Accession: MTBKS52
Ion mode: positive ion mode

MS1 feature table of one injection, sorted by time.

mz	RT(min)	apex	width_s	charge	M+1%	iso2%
143.959	10.59	2.2e1	7	-	-	-
111.981	10.59	2.0e1	5	-	-	-
492.278	10.59	1.2e1	5	-	-	-
102.513	10.59	4.1e0	6	-	-	-
169.983	10.61	1.6e1	6	-	-	-
117.960	10.61	1.2e1	3	-	-	-
125.960	10.61	5.0e0	4	-	-	-
137.984	10.61	4.1e0	8	-	-	-
367.147	10.62	1.5e1	4	-	-	-
129.952	10.62	4.1e0	3	-	-	-
477.291	10.63	1.5e1	4	-	-	-
153.979	10.63	7.1e0	5	-	-	-
187.961	10.63	6.6e0	2	-	-	-
156.979	10.65	1.7e1	4	-	-	-
101.013	10.65	8.1e0	3	-	-	-
154.993	10.66	2.6e1	4	-	-	-
242.888	10.67	7.8e0	6	-	-	-
139.987	10.68	3.3e1	8	-	-	-
112.514	10.68	1.6e1	6	-	-	-
119.955	10.68	3.0e0	4	-	-	-
366.660	10.68	3.0e0	3	-	-	-
699.360	10.69	1.9e1	7	-	-	-
113.069	10.69	3.0e0	3	-	-	-
140.999	10.70	1.4e1	7	-	-	-
101.073	10.70	6.1e0	3	-	-	-
673.309	10.70	2.0e0	3	-	-	-
695.385	10.71	4.1e0	4	-	-	-
113.018	10.71	1.7e1	9	-	-	-
242.289	10.71	3.0e0	4	-	-	-
360.851	10.71	2.0e0	4	-	-	-
154.990	10.72	3.0e1	4	-	-	-
130.009	10.72	8.5e0	6	-	-	-
149.019	10.73	4.1e0	4	-	-	-
413.257	10.73	2.0e0	4	-	-	-
100.013	10.74	1.1e1	5	-	-	-
101.009	10.74	6.1e0	8	-	-	-
219.187	10.74	2.0e0	6	-	-	-
112.517	10.75	1.6e1	14	-	-	-
110.520	10.75	8.1e0	15	-	-	-
130.004	10.75	6.1e0	5	-	-	-
147.965	10.75	5.1e0	4	-	-	-
520.277	10.76	2.0e1	4	-	-	-
366.160	10.76	6.1e0	4	-	-	-
403.800	10.76	3.0e0	4	-	-	-
284.905	10.76	5.1e0	3	-	-	-
101.965	10.76	3.0e0	6	-	-	-
100.958	10.77	4.1e0	5	-	-	-
730.296	10.78	2.1e1	4	-	-	-
274.879	10.78	5.1e0	5	-	-	-
130.967	10.79	3.6e1	7	-	-	-
169.981	10.79	1.5e1	8	-	-	-
700.363	10.80	1.0e1	4	-	-	-
695.394	10.80	6.1e0	3	-	-	-
366.373	10.81	1.1e1	6	-	-	-
159.961	10.81	1.1e1	6	-	-	-
101.073	10.81	9.8e0	4	-	-	-
732.281	10.81	3.0e0	3	-	-	-
199.987	10.82	5.1e0	4	-	-	-
128.030	10.82	3.0e0	4	-	-	-
102.127	10.82	5.1e0	3	-	-	-
156.965	10.83	1.4e1	4	-	-	-
304.884	10.83	3.0e0	4	-	-	-
112.959	10.84	1.1e1	10	-	-	-
420.804	10.84	3.0e0	3	-	-	-
476.283	10.85	3.2e1	5	-	-	-
171.989	10.85	1.0e1	4	-	-	-
156.999	10.85	6.5e0	5	-	-	-
143.964	10.86	2.6e1	9	-	-	-
241.885	10.87	3.1e1	15	-	-	-
154.988	10.87	2.2e1	6	-	-	-
141.002	10.87	1.5e1	4	-	-	-
145.955	10.89	1.5e1	9	-	-	-
144.982	10.89	7.1e0	6	-	-	-
124.958	10.89	6.1e0	6	-	-	-
128.028	10.91	3.0e0	4	-	-	-
469.125	10.91	2.0e0	5	-	-	-
184.986	10.92	3.0e1	15	-	-	-
243.878	10.92	1.0e1	8	-	-	-
274.869	10.92	7.1e0	5	-	-	-
114.970	10.92	5.1e0	5	-	-	-
488.263	10.92	4.1e0	4	-	-	-
101.970	10.92	3.0e0	6	-	-	-
157.997	10.93	1.1e1	7	-	-	-
110.980	10.93	5.1e0	5	-	-	-
126.959	10.93	1.0e1	4	-	-	-
185.988	10.94	7.0e0	6	-	-	-
561.166	10.94	5.1e0	5	-	-	-
125.982	10.94	4.1e0	3	-	-	-
487.238	10.95	1.4e1	3	-	-	-
156.994	10.95	9.1e0	4	-	-	-
187.956	10.95	8.1e0	4	-	-	-
109.522	10.95	4.1e0	2	-	-	-
505.250	10.96	1.7e1	4	-	-	-
112.964	10.96	1.5e1	5	-	-	-
519.310	10.96	7.1e0	2	-	-	-
559.174	10.96	5.1e0	4	-	-	-
129.953	10.96	4.1e0	3	-	-	-
278.225	10.97	1.3e1	5	-	-	-
100.013	10.98	1.2e1	15	-	-	-
112.089	10.98	4.1e0	3	-	-	-
366.378	10.98	1.1e1	14	-	-	-
256.897	10.98	6.1e0	4	-	-	-
154.991	10.99	2.3e1	3	-	-	-
335.264	11.00	1.3e1	4	-	-	-
101.011	11.00	7.1e0	3	-	-	-
101.506	11.00	6.1e0	9	-	-	-
469.233	11.01	9.1e0	4	-	-	-
101.079	11.01	7.1e0	4	-	-	-
109.029	11.01	5.1e0	3	-	-	-
176.981	11.01	4.1e0	2	-	-	-
139.992	11.02	3.5e1	7	-	-	-
487.245	11.03	1.6e1	7	-	-	-
125.965	11.03	1.1e1	4	-	-	-
101.960	11.03	3.0e0	4	-	-	-
223.986	11.04	9.1e0	7	-	-	-
126.972	11.04	8.1e0	5	-	-	-
102.500	11.04	7.1e0	4	-	-	-
561.183	11.04	4.1e0	6	-	-	-
479.298	11.05	1.8e1	5	-	-	-
110.514	11.05	7.1e0	4	-	-	-
559.178	11.05	7.1e0	5	-	-	-
102.096	11.05	6.1e0	4	-	-	-
149.950	11.08	4.7e0	3	-	-	-
523.368	11.08	3.2e0	5	-	-	-
204.994	11.08	3.0e0	5	-	-	-
313.896	11.08	3.0e0	3	-	-	-
182.978	11.09	2.6e1	10	-	-	-
111.521	11.09	2.7e1	28	-	-	-
101.510	11.09	7.1e0	5	-	-	-
270.885	11.09	3.0e0	5	-	-	-
241.889	11.10	2.9e1	6	-	-	-
114.972	11.10	8.1e0	3	-	-	-
153.005	11.10	5.1e0	3	-	-	-
479.290	11.11	2.3e1	10	-	-	-
419.235	11.11	2.0e0	4	-	-	-
580.288	11.12	1.7e1	5	-	-	-
334.251	11.13	1.4e1	4	-	-	-
112.520	11.14	1.7e1	10	-	-	-
185.994	11.14	5.1e0	5	-	-	-
184.987	11.15	3.2e1	7	-	-	-
187.956	11.15	5.8e0	6	-	-	-
259.902	11.15	5.1e0	4	-	-	-
110.962	11.15	3.0e0	4	-	-	-
277.224	11.15	3.1e1	4	-	-	-
124.955	11.15	8.1e0	5	-	-	-
102.094	11.15	4.1e0	5	-	-	-
112.966	11.16	1.4e1	5	-	-	-
115.970	11.17	2.7e1	7	-	-	-
100.015	11.17	9.1e0	6	-	-	-
337.284	11.17	7.1e0	3	-	-	-
102.125	11.17	6.1e0	5	-	-	-
171.998	11.17	5.3e0	4	-	-	-
138.959	11.17	3.0e0	4	-	-	-
163.991	11.18	4.1e0	5	-	-	-
648.112	11.19	2.0e0	3	-	-	-
579.284	11.20	3.2e1	2	-	-	-
169.976	11.20	1.4e1	10	-	-	-
479.310	11.20	1.2e1	5	-	-	-
523.293	11.20	9.1e0	4	-	-	-
147.973	11.20	6.1e0	4	-	-	-
114.974	11.20	6.1e0	5	-	-	-
204.972	11.20	6.9e0	3	-	-	-
111.518	11.21	2.7e1	10	-	-	-
110.521	11.21	4.1e0	5	-	-	-
137.997	11.21	2.0e0	4	-	-	-
154.990	11.22	2.5e1	2	-	-	-
245.879	11.22	6.3e0	6	-	-	-
579.273	11.23	2.2e1	3	-	-	-
204.964	11.23	8.1e0	2	-	-	-
469.127	11.23	5.1e0	6	-	-	-
140.998	11.24	1.6e1	5	-	-	-
117.958	11.24	9.2e0	6	-	-	-
101.070	11.24	9.1e0	3	-	-	-
149.954	11.24	4.1e0	5	-	-	-
494.346	11.25	5.1e0	6	-	-	-
130.968	11.26	3.4e1	47	-	-	-
137.969	11.26	8.1e0	4	-	-	-
570.220	11.26	4.1e0	5	-	-	-
309.228	11.26	3.0e0	4	-	-	-
145.958	11.26	1.1e1	8	-	-	-
559.159	11.26	8.1e0	6	-	-	-
254.925	11.26	6.1e0	5	-	-	-
126.959	11.26	4.1e0	3	-	-	-
147.978	11.26	2.0e0	5	-	-	-
131.981	11.26	2.0e0	4	-	-	-
493.107	11.28	3.0e0	4	-	-	-
102.014	11.29	6.1e0	8	-	-	-
100.012	11.30	9.1e0	7	-	-	-
529.251	11.30	4.1e0	3	-	-	-
565.193	11.30	3.0e0	3	-	-	-
258.888	11.31	1.6e1	5	-	-	-
159.968	11.31	1.4e1	7	-	-	-
141.003	11.31	1.5e1	4	-	-	-
130.003	11.31	5.1e0	3	-	-	-
202.942	11.31	3.0e0	3	-	-	-
112.602	11.31	2.0e0	4	-	-	-
114.975	11.32	8.6e0	6	-	-	-
109.022	11.34	6.0e0	3	-	-	-
470.240	11.35	8.1e0	7	-	-	-
306.885	11.35	5.1e0	5	-	-	-
